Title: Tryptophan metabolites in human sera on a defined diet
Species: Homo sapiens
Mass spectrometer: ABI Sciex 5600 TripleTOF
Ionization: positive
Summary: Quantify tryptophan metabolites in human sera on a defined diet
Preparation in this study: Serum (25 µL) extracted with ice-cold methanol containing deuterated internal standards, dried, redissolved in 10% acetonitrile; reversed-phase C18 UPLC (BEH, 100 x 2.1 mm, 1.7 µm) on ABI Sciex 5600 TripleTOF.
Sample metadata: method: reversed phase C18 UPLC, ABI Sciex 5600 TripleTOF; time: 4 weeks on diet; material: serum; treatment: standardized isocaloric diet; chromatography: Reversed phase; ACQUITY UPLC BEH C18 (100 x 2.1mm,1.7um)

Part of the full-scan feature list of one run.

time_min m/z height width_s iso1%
17.21 297.277 1.4e2 21 -
17.21 241.278 1.3e2 30 -
17.21 273.197 1.3e2 28 -
17.21 311.182 1.0e2 23 -
17.21 257.204 8.8e1 21 -
17.21 234.116 8.5e1 16 -
17.21 140.001 8.1e1 14 -
17.21 213.207 7.1e1 16 -
17.21 318.269 5.5e1 16 -
17.25 108.090 4.1e2 113 -
17.25 217.128 3.5e2 46 -
17.25 80.055 3.4e2 117 -
17.25 416.834 1.1e2 25 -
17.25 158.169 7.9e1 14 -
17.25 185.094 7.6e1 16 -
17.25 403.822 6.9e1 21 -
17.25 96.969 6.8e1 18 -
17.25 179.124 5.2e1 30 -
17.29 337.204 5.8e2 30 19
17.29 441.349 5.1e2 32 26
17.29 375.333 5.0e2 11 -
17.29 465.409 4.9e2 11 -
17.29 186.077 4.8e2 28 -
17.29 385.347 4.6e2 21 -
17.29 405.379 4.6e2 11 -
17.29 305.190 4.5e2 30 -
17.29 411.312 4.3e2 37 -
17.29 393.252 4.2e2 16 -
17.29 219.197 4.2e2 14 -
17.29 153.142 4.2e2 11 -
17.29 300.178 4.1e2 11 -
17.29 349.225 3.8e2 11 -
17.29 311.328 3.8e2 7 -
17.29 365.343 3.6e2 57 -
17.29 450.422 3.5e2 9 -
17.29 150.142 3.2e2 18 -
17.29 447.432 3.2e2 25 -
17.29 236.192 3.2e2 11 -
17.29 167.086 3.0e2 11 -
17.29 195.121 2.9e2 25 -
17.29 357.189 2.8e2 37 -
17.29 220.204 2.8e2 11 -
17.29 98.969 2.7e2 25 -
17.29 173.096 2.7e2 11 -
17.29 487.354 2.6e2 28 -
17.29 419.801 2.6e2 9 -
17.29 395.364 2.5e2 11 -
17.29 451.429 2.4e2 11 -
17.29 371.311 2.3e2 9 47
17.29 408.300 2.2e2 11 -
17.29 342.318 2.2e2 16 -
17.29 372.141 2.1e2 12 -
17.29 277.249 2.0e2 16 -
17.29 350.293 1.9e2 11 -
17.29 126.972 1.9e2 90 -
17.29 425.332 1.8e2 21 -
17.29 309.164 1.7e2 21 -
17.29 401.350 1.6e2 14 -
17.29 143.972 1.5e2 23 -
17.29 155.121 1.5e2 23 -
17.29 420.363 1.5e2 11 -
17.29 84.051 1.4e2 23 -
17.29 115.973 1.3e2 23 -
17.29 239.264 1.2e2 21 -
17.29 295.259 1.2e2 32 -
17.29 165.106 1.2e2 30 -
17.29 92.044 1.2e2 39 -
17.29 185.133 1.2e2 25 -
17.29 178.175 1.1e2 14 -
17.29 171.117 1.0e2 97 -
17.37 461.380 1.9e2 23 -
17.40 439.394 2.8e2 9 -
17.40 366.274 2.5e2 14 -
17.40 240.258 2.1e2 11 -
17.40 396.373 1.7e2 41 -
17.40 177.183 7.9e1 16 -
17.44 226.240 2.4e2 16 -
17.44 212.222 2.1e2 16 -
17.44 151.163 1.6e2 9 -
17.44 463.387 1.2e2 25 -
17.48 311.271 4.3e2 12 -
17.48 292.294 3.3e2 14 -
17.48 285.158 3.0e2 14 -
17.48 427.296 2.8e2 23 -
17.48 198.206 2.6e2 11 -
17.48 149.146 2.5e2 18 -
17.48 301.286 2.5e2 11 -
17.48 283.938 2.2e2 9 -
17.48 473.410 2.2e2 11 -
17.48 135.128 1.6e2 16 -
17.48 170.170 1.5e2 11 -
17.48 383.336 1.3e2 18 -
17.48 142.137 1.0e2 11 -
17.48 285.477 5.7e1 9 -
17.52 270.309 6.4e2 9 -
17.52 491.430 5.6e2 14 -
17.52 471.402 2.2e2 14 -
17.52 349.227 1.9e2 14 -
17.52 286.413 1.3e2 11 -
17.56 489.413 7.5e2 9 -
17.56 495.389 6.8e2 11 -
17.56 467.429 5.2e2 9 34
17.56 449.413 4.6e2 18 -
17.56 415.327 2.2e2 18 -
17.56 185.172 1.8e2 7 -
17.56 401.387 1.8e2 16 -
17.56 123.128 1.5e2 14 -
17.56 417.337 1.4e2 62 -
17.56 163.163 1.4e2 25 -
17.56 199.189 1.3e2 21 -
17.56 367.339 1.2e2 30 -
17.56 153.141 1.2e2 9 -
17.56 442.349 1.0e2 30 -
17.56 157.137 1.0e2 9 -
17.56 383.413 8.8e1 14 -
17.56 481.315 7.6e1 18 -
17.56 137.145 7.6e1 14 -
17.56 143.120 7.6e1 9 -
17.60 410.812 1.9e2 21 -
17.60 384.371 1.8e2 16 -
17.60 493.447 1.6e2 21 -
17.60 339.203 1.5e2 18 -
17.60 275.197 1.5e2 25 -
17.60 171.155 1.4e2 9 -
17.60 488.425 9.8e1 11 -
17.60 181.177 8.5e1 18 -
17.63 305.195 1.8e2 9 -
17.63 351.341 1.7e2 23 -
17.63 435.397 1.3e2 21 -
17.63 393.252 9.9e1 14 -
17.63 263.263 8.0e1 11 -
17.63 251.154 5.3e1 16 -
17.67 487.414 1.6e2 25 -
17.67 217.129 1.4e2 16 -
17.67 391.399 1.3e2 16 -
17.67 429.294 1.2e2 14 -
17.67 300.178 1.1e2 23 -
17.67 437.414 7.9e1 23 -
17.67 438.345 6.3e1 11 -
17.67 326.414 5.9e1 30 -
17.67 477.412 5.2e1 16 -
17.71 433.383 1.9e2 9 -
17.71 480.393 1.1e2 14 -
17.71 395.378 1.1e2 14 -
17.71 385.353 1.0e2 16 -
17.71 394.306 8.3e1 28 -
17.71 295.184 7.6e1 25 -
17.75 313.309 4.2e2 11 -
17.75 331.323 3.2e2 9 -
17.75 469.378 7.5e1 16 -
17.79 160.632 3.1e2 16 -
17.79 108.090 2.8e2 18 -
17.79 125.144 4.9e1 21 -
17.83 443.386 1.5e2 18 -
17.83 366.273 1.5e2 14 -
17.83 408.298 1.2e2 32 -
17.83 198.205 1.1e2 12 -
17.83 338.238 8.8e1 9 -
17.83 240.258 8.6e1 16 -
17.83 301.180 7.4e1 16 -
17.86 379.360 2.6e2 14 23
17.86 354.378 1.7e2 12 -
17.86 297.279 6.8e1 23 -
17.86 237.209 6.1e1 30 -
17.90 341.344 1.4e2 25 -
17.90 492.427 9.6e1 30 -
17.90 462.380 6.7e1 18 -
17.94 357.338 1.7e2 21 -
17.94 471.406 1.0e2 14 -
17.94 431.404 8.1e1 46 -
17.94 256.258 6.4e1 32 -
17.94 407.402 3.8e1 11 -
17.98 349.251 4.0e2 7 -
17.98 469.444 3.5e2 9 -
17.98 473.411 1.8e2 23 -
17.98 435.424 9.5e1 14 -
18.02 235.194 2.7e2 14 -
18.02 55.012 1.5e2 67 -
18.02 371.211 1.5e2 14 -
18.02 361.206 1.4e2 9 -
18.02 479.451 1.3e2 18 -
18.02 229.241 1.1e2 25 -
18.02 56.015 4.4e1 37 -
18.02 93.075 3.8e1 16 -
18.06 413.372 1.8e2 25 -
18.06 451.353 1.7e2 9 -
18.06 463.391 8.3e1 21 -
18.09 402.310 1.0e2 16 -
18.09 283.206 8.2e1 25 -
18.09 223.192 7.8e1 44 -
18.09 139.999 6.2e1 14 -
18.09 92.044 6.1e1 37 -
18.09 224.196 4.2e1 23 -
18.13 177.145 5.2e2 11 -
18.13 214.203 1.5e2 9 -
18.13 407.797 1.4e2 44 -
18.13 475.432 1.3e2 32 -
18.13 414.379 1.3e2 7 -
18.13 401.320 1.0e2 21 -
18.13 490.421 8.9e1 23 -
